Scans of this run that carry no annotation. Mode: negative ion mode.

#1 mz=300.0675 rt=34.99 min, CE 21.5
peak_mz | abundance
:-: | :-:
112.9841 | 100
255.9295 | 16
187.9411 | 13
231.9308 | 10
211.9384 | 8
68.9942 | 7
183.9591 | 6
233.2621 | 6
59.9490 | 5
110.0869 | 5
77.0162 | 5

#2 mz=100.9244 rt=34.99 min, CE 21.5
peak_mz | abundance
:-: | :-:
100.9245 | 100
74.9807 | 3

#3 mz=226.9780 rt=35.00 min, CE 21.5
peak_mz | abundance
:-: | :-:
112.9841 | 100
68.9942 | 8

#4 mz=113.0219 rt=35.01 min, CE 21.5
peak_mz | abundance
:-: | :-:
68.9942 | 100

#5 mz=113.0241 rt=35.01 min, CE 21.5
peak_mz | abundance
:-: | :-:
68.9942 | 100
59.0487 | 2

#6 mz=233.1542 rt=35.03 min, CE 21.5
peak_mz | abundance
:-: | :-:
233.1543 | 100
201.9400 | 30
200.9392 | 28
138.9987 | 19
159.8923 | 9
157.8843 | 8
112.9842 | 7
158.8921 | 6
188.9415 | 5
158.8828 | 3
83.0487 | 2
187.9331 | 2
218.9532 | 2
207.8219 | 1
153.1844 | 1

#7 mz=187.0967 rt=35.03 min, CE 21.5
peak_mz | abundance
:-: | :-:
187.0967 | 100
125.0959 | 45
159.8927 | 28
143.8978 | 23
158.8916 | 21
142.8970 | 17
99.9245 | 5
115.9194 | 3
125.0594 | 3
130.0484 | 3

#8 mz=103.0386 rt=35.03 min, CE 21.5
peak_mz | abundance
:-: | :-:
57.0331 | 100
59.0486 | 27
103.0385 | 24

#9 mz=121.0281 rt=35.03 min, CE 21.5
peak_mz | abundance
:-: | :-:
121.0281 | 100
71.0131 | 19
94.0287 | 4
59.9683 | 3

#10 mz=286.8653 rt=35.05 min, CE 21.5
peak_mz | abundance
:-: | :-:
254.8750 | 100
160.8875 | 9
112.9841 | 7

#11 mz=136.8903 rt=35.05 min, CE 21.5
peak_mz | abundance
:-: | :-:
136.8904 | 100
93.0440 | 14
93.0330 | 12
92.8991 | 4
94.9628 | 3
70.9890 | 3

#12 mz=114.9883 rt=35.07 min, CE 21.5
peak_mz | abundance
:-: | :-:
68.9942 | 100
99.9242 | 54
114.9885 | 16
97.9298 | 11
71.0125 | 6

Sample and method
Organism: Solanum lycopersicum
Mass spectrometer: Thermo Q Exactive Plus Orbitrap
Preparation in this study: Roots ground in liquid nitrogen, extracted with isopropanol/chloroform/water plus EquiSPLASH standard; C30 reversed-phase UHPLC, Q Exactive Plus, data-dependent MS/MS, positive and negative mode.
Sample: extract: isopropanol/chloroform/methanol lipid extraction; strain: Moneymaker; method: C30 reversed phase, negative mode; material: roots; treatment: control (no waterlogging)
Project: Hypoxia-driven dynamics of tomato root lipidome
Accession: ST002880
